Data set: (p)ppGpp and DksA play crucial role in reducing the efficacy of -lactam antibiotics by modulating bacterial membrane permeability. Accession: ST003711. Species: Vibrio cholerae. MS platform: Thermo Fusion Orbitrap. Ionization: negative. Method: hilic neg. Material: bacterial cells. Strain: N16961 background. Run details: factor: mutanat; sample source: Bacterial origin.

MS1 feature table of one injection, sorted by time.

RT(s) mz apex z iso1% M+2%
3 136.8618 2.4e4 - - -
10 164.8393 1.4e4 - - -
10 213.0557 1.4e4 - - -
10 156.0012 5.3e3 - - -
12 158.8466 1.3e4 - - -
12 160.8436 1.3e4 - - -
12 676.4343 5.2e3 - - -
14 222.8504 7.9e3 - - -
14 298.7520 5.5e3 - - -
14 524.5442 4.9e3 - - -
16 218.9598 8.6e3 - - -
16 166.8365 4.9e3 - - -
16 504.6067 4.9e3 - - -
17 186.8835 5.9e3 - - -
17 490.5912 5.5e3 - - -
17 506.6039 5.0e3 - - -
19 514.6355 5.6e3 - - -
19 231.9786 5.1e3 - - -
21 145.0868 5.6e3 - - -
23 220.8533 1.3e4 - - -
23 161.8423 8.1e3 - - -
23 500.6199 5.0e3 - - -
23 144.9793 5.0e3 - - -
23 267.2332 4.9e3 - - -
24 262.8480 5.1e3 - - -
26 163.8394 6.9e3 - - -
26 184.8864 6.5e3 - - -
28 132.8677 4.5e4 - - -
28 120.9287 9.1e3 - - -
30 144.0453 6.6e3 - - -
30 212.9210 5.6e3 - - -
30 272.8743 5.1e3 - - -
30 157.0519 5.0e3 - - -
31 188.9717 5.1e3 - - -
31 404.9525 5.1e3 - - -
31 526.6619 4.9e3 - - -
33 784.2821 5.7e3 - - -
33 474.7767 5.0e3 - - -
35 388.6580 6.1e3 - - -
35 974.1326 5.6e3 - - -
